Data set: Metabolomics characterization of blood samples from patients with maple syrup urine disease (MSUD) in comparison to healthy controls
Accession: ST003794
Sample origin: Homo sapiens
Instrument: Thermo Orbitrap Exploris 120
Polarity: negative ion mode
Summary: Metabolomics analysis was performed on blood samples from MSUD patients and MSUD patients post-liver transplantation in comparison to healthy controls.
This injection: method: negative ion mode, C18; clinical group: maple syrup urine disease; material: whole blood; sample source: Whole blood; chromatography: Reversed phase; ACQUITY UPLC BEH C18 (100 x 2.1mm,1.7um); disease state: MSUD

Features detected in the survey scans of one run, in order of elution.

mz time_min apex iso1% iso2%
158.9394 0.01 4.9e5 - -
80.9168 0.03 7.7e5 - -
78.9189 0.03 7.5e5 - -
141.0169 0.04 6.0e5 - -
160.0377 0.06 1.8e5 - -
176.9703 0.06 1.4e5 - -
75.0088 0.08 1.6e5 - -
80.9168 0.09 7.6e5 - -
93.0207 0.09 1.7e5 - -
141.0170 0.10 6.0e5 - -
160.0377 0.10 1.9e5 - -
100.9336 0.10 2.4e5 - -
160.9390 0.10 4.8e4 - -
78.9189 0.12 7.4e5 - -
80.9168 0.13 7.4e5 - -
114.9341 0.13 1.5e5 - -
166.9937 0.14 1.4e5 - -
134.8947 0.15 9.4e4 - -
80.9168 0.15 7.7e5 - -
93.0207 0.15 1.9e5 - -
89.0244 0.17 3.2e5 - -
117.9287 0.17 3.1e5 - -
176.9703 0.17 1.3e5 - -
80.9168 0.18 7.5e5 - -
117.9287 0.19 3.4e5 - -
127.0013 0.19 1.9e5 - -
235.9662 0.19 5.6e4 - -
66.0098 0.19 1.6e5 - -
166.9937 0.19 1.4e5 - -
135.0430 0.19 1.2e5 - -
121.0156 0.19 9.5e4 - -
93.0207 0.20 1.8e5 - -
118.9269 0.20 8.4e4 - -
158.9394 0.21 5.8e5 - -
141.0169 0.21 6.1e5 - -
176.9703 0.21 1.2e5 - -
78.9189 0.22 7.2e5 - -
114.9341 0.22 1.5e5 - -
78.9189 0.24 7.6e5 - -
176.9703 0.24 1.4e5 - -
80.9168 0.25 7.7e5 - -
127.0013 0.25 1.9e5 5 -
75.0088 0.25 1.6e5 - -
238.9688 0.25 2.7e5 - -
100.9336 0.25 2.1e5 - -
66.0098 0.26 1.6e5 - -
117.9287 0.26 3.3e5 - -
160.0377 0.26 2.1e5 - -
78.9189 0.27 7.5e5 - -
93.0207 0.27 2.0e5 - -
114.9341 0.28 1.4e5 - -
141.0170 0.29 6.1e5 - -
158.9394 0.29 5.8e5 3 -
144.9235 0.29 9.2e4 - -
100.9336 0.29 2.2e5 - -
220.9602 0.29 3.6e5 - -
89.0244 0.31 3.1e5 - -
121.0296 0.31 5.6e4 - -
93.0206 0.32 1.9e5 4 -
66.0098 0.32 1.7e5 - -
176.9501 0.32 1.3e5 - -
75.0088 0.33 1.5e5 - -
216.8538 0.33 5.0e5 - -
93.0207 0.33 2.1e5 4 -
176.9501 0.34 1.1e5 - -
121.0156 0.34 1.0e5 - -
160.0377 0.35 2.1e5 - -
100.9336 0.36 2.2e5 - -
114.9341 0.36 1.4e5 - -
207.9424 0.37 6.9e4 - -
80.9168 0.38 7.5e5 - -
141.0169 0.39 5.8e5 - -
191.9838 0.39 8.3e4 - -
100.9336 0.39 2.1e5 - -
321.8697 0.41 6.8e5 - -
217.8539 0.41 6.0e5 6 -
214.8593 0.41 2.7e5 - -
381.8905 0.41 2.2e5 - -
587.8288 0.41 1.7e5 - -
395.9061 0.41 1.6e5 - -
218.8520 0.41 1.3e5 - -
194.9059 0.41 1.3e5 - -
316.7791 0.41 1.1e5 - -
586.8313 0.41 1.1e5 - -
419.9877 0.41 4.7e5 13 -
120.0317 0.41 4.6e5 - -
446.7921 0.41 3.2e5 - -
202.9874 0.41 3.1e5 - -
66.0098 0.41 2.0e5 - -
235.9791 0.41 1.5e5 - -
118.9269 0.41 9.1e4 - -
330.4293 0.41 6.7e4 - -
396.9039 0.41 6.1e4 - -
552.8936 0.41 5.0e4 - -
320.0624 0.42 8.1e5 11 -
320.8718 0.42 4.5e5 - -
302.0519 0.42 4.5e5 8 -
380.8929 0.42 3.9e5 - -
117.9287 0.42 3.5e5 - -
586.0218 0.42 3.2e5 11 -
192.0230 0.42 3.0e5 - -
394.9085 0.42 2.0e5 - -
322.8673 0.42 1.9e5 - -
382.8883 0.42 1.7e5 - -
344.8722 0.42 1.5e5 - -
420.9035 0.42 1.5e5 - -
143.9156 0.42 1.2e5 - -
292.9117 0.42 1.0e5 - -
329.9304 0.42 8.9e4 - -
328.8561 0.42 8.8e4 - -
463.9417 0.42 7.4e4 - -
485.6633 0.42 6.5e4 - -
660.8676 0.42 6.2e4 - -
568.8582 0.42 5.2e4 - -
626.9299 0.42 5.1e4 - -
68.0016 0.42 4.8e4 - -
388.9446 0.42 4.7e4 - -
184.9857 0.42 6.2e5 - -
326.9216 0.42 3.6e5 - -
344.9183 0.42 2.7e5 - -
156.9446 0.42 1.6e5 - -
492.9558 0.42 1.1e5 - -
436.9196 0.42 7.9e4 - -
642.8952 0.42 7.2e4 - -
68.2181 0.42 6.1e4 - -
418.9552 0.42 5.5e4 - -
124.0404 0.42 5.0e4 - -
111.0088 0.42 7.0e5 - -
226.9963 0.42 5.6e5 - -
368.9993 0.42 4.8e5 8 -
432.9345 0.42 4.8e5 - -
246.9415 0.42 4.7e5 - -
286.9341 0.42 4.6e5 - -
345.0028 0.42 3.6e5 16 -
374.9426 0.42 3.5e5 - -
78.9582 0.42 3.5e5 - -
66.2382 0.42 2.9e5 - -
459.0659 0.42 2.6e5 - -
285.9107 0.42 2.6e5 - -
594.9897 0.42 2.3e5 - -
422.0876 0.42 1.8e5 - -
540.9770 0.42 1.6e5 - -
879.9196 0.42 1.4e5 - -
67.2167 0.42 1.4e5 - -
289.0678 0.42 1.3e5 - -
574.9375 0.42 1.1e5 - -
270.9861 0.42 8.6e4 - -
796.8703 0.42 8.1e4 - -
122.9854 0.42 7.5e4 - -
148.9646 0.42 7.4e4 - -
286.0680 0.42 5.4e4 - -
268.8988 0.42 5.1e4 - -
222.9105 0.42 5.0e4 - -
278.9680 0.42 5.0e4 - -
308.9784 0.43 7.8e5 7 -
450.9451 0.43 7.6e5 - -
678.9849 0.43 4.0e5 14 -
380.0153 0.43 3.0e5 - -
160.0377 0.43 2.6e5 - -
477.0765 0.43 2.5e5 - -
306.9608 0.43 2.1e5 - -
290.9449 0.43 1.8e5 - -
304.0789 0.43 1.6e5 - -
360.9707 0.43 1.5e5 - -
211.0013 0.43 1.4e5 - -
267.9004 0.43 1.2e5 - -
953.9562 0.43 1.1e5 - -
84.7475 0.43 1.0e5 - -
324.9638 0.43 9.5e4 - -
370.9787 0.43 9.3e4 - -
286.9093 0.43 9.3e4 - -
678.0382 0.43 8.6e4 - -
183.9960 0.43 7.6e4 - -
82.0285 0.43 6.6e4 - -
66.2376 0.43 5.8e4 - -
687.9971 0.43 6.8e5 24 8
134.0176 0.43 5.7e5 - -
612.9625 0.43 5.6e5 - -
631.0796 0.43 3.7e5 25 -
686.9993 0.43 2.8e5 - -
196.8853 0.43 2.7e5 - -
372.9846 0.43 2.1e5 - -
697.0093 0.43 1.8e5 43 -
393.0074 0.43 1.7e5 - -
241.0119 0.43 1.5e5 - -
290.9678 0.43 1.1e5 - -
396.9944 0.43 1.1e5 - -
269.9196 0.43 1.0e5 - -
374.9971 0.43 9.6e4 - -
273.0729 0.43 8.3e4 - -
331.0350 0.43 6.8e4 - -
669.0264 0.43 6.7e4 - -
447.9263 0.43 5.8e4 - -
248.9348 0.43 4.9e4 - -
354.9935 0.43 4.8e4 - -
72.7708 0.43 4.7e4 - -
232.9395 0.44 4.6e5 - -
88.9880 0.44 3.6e5 - -
524.9821 0.44 2.0e5 - -
121.0156 0.44 1.3e5 - -
